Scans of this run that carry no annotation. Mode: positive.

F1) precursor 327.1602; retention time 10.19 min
large (above 50% of base peak): m/z 327.162
medium (15-50%): m/z 239.072 297.114
small (below 15%): m/z 271.101 285.110 259.099 253.088 255.066 286.115 241.052 241.092 133.975 241.175 119.087 211.077 156.102 256.073 273.104 186.063 198.882 274.123 122.112

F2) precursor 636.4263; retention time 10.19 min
large (above 50% of base peak): m/z 266.155 196.114
medium (15-50%): m/z 284.165 181.089 121.028 243.104 634.240
small (below 15%): m/z 238.159 168.083 224.110 636.426 119.086 553.259 267.160 621.322 252.160 147.115 226.124 189.056 255.101 239.159 285.178

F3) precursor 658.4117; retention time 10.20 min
large (above 50% of base peak): m/z 419.224
medium (15-50%): m/z 658.414 351.161 375.251 419.170 284.165 306.147 307.149 266.145 121.030
small (below 15%): m/z 203.072 376.253 553.254 420.224 639.319 245.089 322.114 148.129 265.095 308.094 310.100 302.181

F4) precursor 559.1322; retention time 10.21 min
large (above 50% of base peak): m/z 559.133
small (below 15%): m/z 227.042 371.098 427.152 373.095 535.076 557.320 355.069 374.103 194.770 345.863 497.300 556.332 142.899 557.370 448.086 308.130 499.096 357.061 434.912 134.974 224.065

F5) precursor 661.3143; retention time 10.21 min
large (above 50% of base peak): m/z 661.316 419.223
medium (15-50%): m/z 420.222
small (below 15%): m/z 324.121 181.089 196.113 659.405 265.087 308.093 351.163 520.347 197.115 121.030 322.111 381.219 658.432 571.552 338.106 381.182 313.139 306.153 434.503

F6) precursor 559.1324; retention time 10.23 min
large (above 50% of base peak): m/z 559.131
small (below 15%): m/z 523.326 373.103 521.337 253.985 225.041 400.682 372.106 381.219 250.166 370.109 430.010 203.069 549.324 119.089 137.096 204.104 378.286 453.259 557.299 557.435 285.121

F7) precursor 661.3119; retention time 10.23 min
large (above 50% of base peak): m/z 661.317 419.218
medium (15-50%): m/z 420.228 351.159 338.102 381.204
small (below 15%): m/z 658.418 250.160 266.091 230.089 524.090 313.151 650.539 196.113 450.041 338.063 326.821 342.888 581.010 339.223 347.098 405.854

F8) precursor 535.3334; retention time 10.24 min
large (above 50% of base peak): m/z 252.177
medium (15-50%): m/z 196.114 253.179 445.263
small (below 15%): m/z 250.163 533.317 181.089 535.339 389.199 390.205 446.281 499.316 459.280 254.178 184.116 266.169 251.162 376.185 445.305 388.193 517.313

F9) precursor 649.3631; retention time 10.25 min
large (above 50% of base peak): m/z 254.120
medium (15-50%): m/z 255.121 105.035
small (below 15%): m/z 396.259 254.079 339.112

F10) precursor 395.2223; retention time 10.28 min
large (above 50% of base peak): m/z 395.224
small (below 15%): m/z 337.183 367.227 365.178 339.166 338.187 297.115 323.132 353.179 307.140 279.149 364.201 239.097 245.101 309.147 215.069 295.133 279.109 294.165 173.972 272.059 259.117

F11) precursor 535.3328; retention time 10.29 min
large (above 50% of base peak): m/z 517.320 535.330 252.175
medium (15-50%): m/z 266.154 459.287 238.161 250.161 518.319 500.321
small (below 15%): m/z 533.315 253.180 222.132 235.133 207.107 376.199 519.322 443.250 499.302 260.144 517.081 429.223 198.134

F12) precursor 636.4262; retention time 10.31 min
large (above 50% of base peak): m/z 196.112 181.089 284.166
medium (15-50%): m/z 266.157 267.161
small (below 15%): m/z 238.159 168.080 224.109 243.101 180.082 551.242 535.219 603.544 634.229 595.294 232.110 286.178 313.141 323.342 600.413 186.123 575.271

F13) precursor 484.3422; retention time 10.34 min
large (above 50% of base peak): m/z 150.092 484.343
medium (15-50%): m/z 466.337 151.095 481.362
small (below 15%): m/z 121.066 482.374 109.108 144.896 347.216 394.199 443.276 464.186 377.857 324.232 203.115 282.116 310.176 482.329 160.052 183.117 201.978

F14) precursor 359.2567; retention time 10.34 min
large (above 50% of base peak): m/z 359.260
medium (15-50%): m/z 267.270 326.160 341.307
small (below 15%): m/z 85.914 326.945 97.104 268.270 330.716 213.914 253.916 147.040 193.201 85.100 285.283 318.397 353.059 252.899 303.294 325.263 327.161 260.116

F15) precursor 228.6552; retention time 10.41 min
large (above 50% of base peak): m/z 175.040 187.039 213.053
medium (15-50%): m/z 214.059 215.065 155.087 217.147 215.128 119.974 173.099 197.123 201.056 211.078 155.030 185.087 131.049 161.060 189.056 185.029 149.076 226.154 159.048

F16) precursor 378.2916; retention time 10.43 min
large (above 50% of base peak): m/z 378.290
medium (15-50%): m/z 341.304 341.242 359.247
small (below 15%): m/z 267.266 359.312 121.028 245.161 149.011 97.102 342.306 112.028 223.044 131.003 313.142 360.254 123.114 311.166 325.141 360.314 217.146 167.025

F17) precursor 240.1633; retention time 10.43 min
large (above 50% of base peak): m/z 226.154 217.148 149.013
medium (15-50%): m/z 131.004
small (below 15%): m/z 167.022 109.107 144.040 192.911 219.139 208.150 159.973 165.971 167.183 217.822 112.028 223.250 130.985 197.912 119.001

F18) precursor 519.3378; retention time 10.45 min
large (above 50% of base peak): m/z 252.177
medium (15-50%): m/z 196.114 253.180
small (below 15%): m/z 181.090 168.081 517.320 197.117 222.129 266.160 519.340

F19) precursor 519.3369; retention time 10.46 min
large (above 50% of base peak): m/z 252.176
medium (15-50%): m/z 196.114 253.179 181.089
small (below 15%): m/z 266.159 519.334 250.157 184.113 251.165 182.096 197.112 507.495 246.131 232.116 183.104 198.122 195.102 268.165 373.830 234.127

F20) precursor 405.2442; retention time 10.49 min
large (above 50% of base peak): m/z 405.242
medium (15-50%): m/z 243.103
small (below 15%): m/z 227.075 244.109 189.054 403.197 213.058 391.222 214.066 167.092 173.134 246.112 214.171 385.666

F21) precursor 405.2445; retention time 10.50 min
large (above 50% of base peak): m/z 405.244 243.101
small (below 15%): m/z 227.072 244.108 373.215 374.222 211.079

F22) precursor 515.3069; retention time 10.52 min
large (above 50% of base peak): m/z 250.159
medium (15-50%): m/z 251.162 234.128
small (below 15%): m/z 236.138 235.135 192.084 268.167 449.256 340.115 512.286 431.264 278.800 377.217 184.054 513.232 515.306 172.900 188.082 395.666 326.085 257.053 266.160

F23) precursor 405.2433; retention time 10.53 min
large (above 50% of base peak): m/z 405.243
medium (15-50%): m/z 243.103
small (below 15%): m/z 227.073 244.111 225.092 228.073 155.092 384.698

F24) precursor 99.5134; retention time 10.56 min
large (above 50% of base peak): m/z 97.010
medium (15-50%): m/z 96.977 98.009

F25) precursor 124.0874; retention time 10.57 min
large (above 50% of base peak): m/z 124.089
small (below 15%): m/z 84.956 115.969 116.941

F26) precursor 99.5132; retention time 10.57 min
large (above 50% of base peak): m/z 88.003 97.011
medium (15-50%): m/z 98.006 88.048

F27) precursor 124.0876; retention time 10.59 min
large (above 50% of base peak): m/z 124.087
small (below 15%): m/z 83.059

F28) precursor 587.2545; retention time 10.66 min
large (above 50% of base peak): m/z 587.256 338.103
medium (15-50%): m/z 249.154 234.127 310.109 284.056 339.108 340.114
small (below 15%): m/z 324.085 219.109 235.133 322.114 248.149 311.108 414.253 309.070 277.189 121.030 511.428 125.139 298.075 585.224

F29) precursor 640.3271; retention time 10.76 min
large (above 50% of base peak): m/z 166.051 640.329 396.256 203.072
medium (15-50%): m/z 266.155 234.112 163.148
small (below 15%): m/z 150.055 397.257 328.194 196.114 204.076 252.177 245.084 121.033 637.295 175.040 284.165 181.089 198.127 197.119 238.155

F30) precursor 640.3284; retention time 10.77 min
large (above 50% of base peak): m/z 640.329 166.051 396.255
medium (15-50%): m/z 203.072 150.055
small (below 15%): m/z 284.163 196.113 397.257 234.114 252.175 175.039 381.222 215.072 637.501 167.054 328.190 241.082 119.087 204.073 253.178 121.036 187.044

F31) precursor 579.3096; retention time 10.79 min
large (above 50% of base peak): m/z 579.308
medium (15-50%): m/z 265.084
small (below 15%): m/z 349.147 337.220 576.844 305.239 383.373 283.090 265.040 541.315 267.096 347.138 427.344 243.217 521.285 534.008 541.354 147.044 419.195 177.128 246.128 251.074

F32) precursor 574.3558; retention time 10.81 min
large (above 50% of base peak): m/z 265.082 539.314 279.103
medium (15-50%): m/z 557.319 319.134 189.166 297.226 147.044 163.145 343.129 558.331 167.031 270.062 529.680 305.118 303.115 323.337 331.143 508.410 175.149 304.845 317.120

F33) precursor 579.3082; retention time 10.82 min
large (above 50% of base peak): m/z 579.308
medium (15-50%): m/z 265.084
small (below 15%): m/z 337.221 266.089 282.817 214.998 338.221 558.227 136.936 221.125 201.174 210.116 537.841 275.824 411.072 559.308 317.070 354.132 570.972 250.158 220.112 298.074

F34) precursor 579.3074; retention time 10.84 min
large (above 50% of base peak): m/z 579.307
small (below 15%): m/z 265.086 250.157 227.131 266.088 337.204 457.098 251.067 560.403 576.305 135.107 337.111 268.170 259.863 355.119 381.211 484.836 124.117 298.912 465.713 576.490 313.139

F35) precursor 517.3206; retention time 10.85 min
large (above 50% of base peak): m/z 250.161
small (below 15%): m/z 251.162 235.135 266.151 234.129 220.109 445.263 515.291

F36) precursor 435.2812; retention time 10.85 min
large (above 50% of base peak): m/z 435.282 379.214 252.176
medium (15-50%): m/z 181.092 337.160 197.115
small (below 15%): m/z 323.149 196.112 144.097 262.160 353.205 257.067 189.007 274.163 287.320 405.690 295.132 238.169 214.904 313.173 233.123 269.104

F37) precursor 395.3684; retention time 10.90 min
large (above 50% of base peak): m/z 83.086 395.370
medium (15-50%): m/z 95.087 241.199 81.069 262.067 257.229
small (below 15%): m/z 266.105 272.063 367.662 377.100 107.075 159.119 97.099 191.174 278.014 236.941 338.100 111.119 352.103 353.293 151.150

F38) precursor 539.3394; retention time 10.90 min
large (above 50% of base peak): m/z 121.029 495.252
medium (15-50%): m/z 496.252 189.089 335.128 122.031
small (below 15%): m/z 121.006 183.028 299.299 336.133 161.123 192.867 527.806 282.283 300.096 507.498 537.313 140.149 497.222 339.145 177.170 395.480

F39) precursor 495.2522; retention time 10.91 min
large (above 50% of base peak): m/z 495.252 335.126
small (below 15%): m/z 336.137 83.087 430.992 283.133 350.135 387.252 414.694 177.007 251.154 429.276 233.097 447.278 131.083 376.157 363.181 196.116 318.124 338.303 430.299 478.238

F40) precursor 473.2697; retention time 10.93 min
large (above 50% of base peak): m/z 313.144 473.270
medium (15-50%): m/z 314.149
small (below 15%): m/z 417.208 259.098 257.081 271.097 418.210 161.134 215.038 203.035

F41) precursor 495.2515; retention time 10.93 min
large (above 50% of base peak): m/z 495.252
medium (15-50%): m/z 335.126
small (below 15%): m/z 336.133 235.130 234.118 194.104 395.366 489.234 174.896 323.839 477.431 90.974 334.316 335.076 402.171 411.844 383.214 220.870 387.259 416.790 443.709 450.982

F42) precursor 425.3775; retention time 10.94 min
large (above 50% of base peak): m/z 425.382
medium (15-50%): m/z 123.116 217.195 83.085 407.376 275.287 95.087 207.177 180.134
small (below 15%): m/z 377.222 137.138 141.983 189.128 382.335 371.298 423.378 133.105 105.069 285.240 231.181 111.106 191.185

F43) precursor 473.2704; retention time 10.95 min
large (above 50% of base peak): m/z 313.144 473.271
small (below 15%): m/z 314.147 259.097 257.084 417.209 203.035 271.098 471.250 217.049 245.080 418.205

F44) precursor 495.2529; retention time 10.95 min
large (above 50% of base peak): m/z 495.250 335.124
small (below 15%): m/z 336.140 464.124 212.839 184.892 432.283 447.205 262.246 129.073 155.102 341.093 378.126 318.054 353.138 162.010 228.067 384.237 493.266 203.053 216.931 239.071

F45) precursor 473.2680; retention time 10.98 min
large (above 50% of base peak): m/z 471.252
medium (15-50%): m/z 313.140 417.210 257.082
small (below 15%): m/z 335.130 170.031 215.071 259.103 292.110 411.797 456.264 310.119 271.092 147.124 362.822 407.187 305.015 227.079 309.117 442.678 471.163 196.087

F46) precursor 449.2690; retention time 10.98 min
large (above 50% of base peak): m/z 313.145 449.270
medium (15-50%): m/z 393.207 314.149
small (below 15%): m/z 273.106 325.142 337.141 217.055 259.098 229.085 257.083 215.080 243.100 423.750 386.771 418.222 231.991 259.053 336.126 406.001 216.076 247.101

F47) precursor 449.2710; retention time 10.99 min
large (above 50% of base peak): m/z 313.142 449.267
medium (15-50%): m/z 393.214 314.146 257.084 259.096 447.279 203.032 395.219
small (below 15%): m/z 229.088 271.095 394.205 169.115 297.332 255.069 359.882 213.089 282.862 373.249 427.110 185.064 245.077

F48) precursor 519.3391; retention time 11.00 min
large (above 50% of base peak): m/z 252.176
medium (15-50%): m/z 253.176 196.114
small (below 15%): m/z 519.334 197.120 252.145 168.079 379.220 180.083 237.153 409.775 224.144 517.273 120.080 499.008 87.043 162.917 292.207 425.762 447.278 367.186 173.130

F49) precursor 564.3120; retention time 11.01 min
large (above 50% of base peak): m/z 381.206 564.313
medium (15-50%): m/z 382.211
small (below 15%): m/z 325.146 339.160 313.144 283.096 269.081 353.209

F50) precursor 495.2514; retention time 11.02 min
large (above 50% of base peak): m/z 495.250
medium (15-50%): m/z 335.129
small (below 15%): m/z 336.129 337.137 321.115 220.131 353.143 288.094 156.885 341.131 240.090 187.022 475.416 180.920 338.114 435.752

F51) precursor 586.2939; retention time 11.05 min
large (above 50% of base peak): m/z 586.292
medium (15-50%): m/z 403.192 404.194 290.950
small (below 15%): m/z 340.131 248.728 320.917 438.323 200.111 377.177 405.218 311.111 328.178 305.063 338.093 416.915 205.192 251.163 342.133 111.090 338.125 444.212

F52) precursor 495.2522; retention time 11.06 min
large (above 50% of base peak): m/z 495.256 335.126
small (below 15%): m/z 250.158 284.001 343.938 313.143 340.208 408.750 337.140 441.216 451.976 161.011 293.129 473.759 482.741 493.249 150.908 431.986 344.090 331.083 393.197 402.201

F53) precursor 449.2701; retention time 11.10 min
large (above 50% of base peak): m/z 313.144 165.093
medium (15-50%): m/z 449.271 393.207 314.149 257.082
small (below 15%): m/z 228.105 259.102 243.105 271.096 273.112 394.225 215.072 203.037

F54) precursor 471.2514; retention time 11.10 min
large (above 50% of base peak): m/z 471.253
medium (15-50%): m/z 335.126 313.151
small (below 15%): m/z 175.041 205.205 385.153 229.061 293.053 208.115 255.099 179.139 245.082 334.847 147.036 370.306 444.328 303.021 437.345 189.235 247.102 217.050 244.065

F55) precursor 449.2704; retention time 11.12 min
large (above 50% of base peak): m/z 313.144
medium (15-50%): m/z 449.265 229.084
small (below 15%): m/z 314.151 259.099 257.085 393.210 217.049 260.104 359.310 83.961 203.034 243.101 271.082 258.090 312.909 137.134 232.125 447.296 201.046 418.440 418.765

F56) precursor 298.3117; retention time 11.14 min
large (above 50% of base peak): m/z 298.314
small (below 15%): m/z 256.919 251.910 231.107 175.035 159.045 182.056 258.078 174.048 223.044 95.084 128.060 228.897 241.090 258.891 252.882 197.099 243.899 273.875 279.107 296.300 233.902

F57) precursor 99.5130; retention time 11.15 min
large (above 50% of base peak): m/z 97.011
medium (15-50%): m/z 98.007 88.006 89.000

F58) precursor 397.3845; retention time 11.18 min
large (above 50% of base peak): m/z 397.389
small (below 15%): m/z 176.968 109.102 147.115 395.248 149.136 119.088 135.116 189.168 217.200 243.212 161.135 238.980 261.254 375.367 125.135 190.168 315.298 236.985 164.070 299.301 300.288

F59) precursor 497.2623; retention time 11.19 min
large (above 50% of base peak): m/z 497.267
medium (15-50%): m/z 335.155 337.148
small (below 15%): m/z 332.158 335.130 335.269 85.027 154.988 279.099 207.068 377.275 387.268 149.136 213.072 91.040 269.890 96.058 401.677 163.059 239.249 143.003 261.223

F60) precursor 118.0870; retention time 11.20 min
large (above 50% of base peak): m/z 118.088
medium (15-50%): m/z 94.945
small (below 15%): m/z 104.937 75.934 104.022 103.031

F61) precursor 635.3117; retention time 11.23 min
large (above 50% of base peak): m/z 635.313 338.104
medium (15-50%): m/z 589.274 310.108 252.176 590.271
small (below 15%): m/z 340.117 339.109 251.166 313.145 194.101 253.176 633.297 283.048 591.276 169.124 505.193 195.080 181.087 125.082 336.086 498.270

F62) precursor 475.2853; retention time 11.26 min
large (above 50% of base peak): m/z 475.285
medium (15-50%): m/z 313.144
small (below 15%): m/z 259.097 314.147 257.082 419.224 271.100 203.036 297.113 273.113 243.103 420.230 229.088

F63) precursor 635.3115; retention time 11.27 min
large (above 50% of base peak): m/z 635.313 338.105 310.110 589.271
medium (15-50%): m/z 590.274 252.172 339.105 633.292 591.269 311.131 498.280 187.082
small (below 15%): m/z 475.103 505.182 550.630 589.195 522.215 240.723 588.258 497.273 614.881 633.527

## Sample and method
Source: Citrus sinensis
Instrument: maXis 4G
Preparation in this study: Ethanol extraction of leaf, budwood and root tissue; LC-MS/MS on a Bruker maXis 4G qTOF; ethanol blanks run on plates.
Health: Survivor
Setting: orchard grove
Genotype: rootstock Swingle
Disease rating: 1
Strain: Hamlin scion
Material: Roots
Extract: ethanol
Title: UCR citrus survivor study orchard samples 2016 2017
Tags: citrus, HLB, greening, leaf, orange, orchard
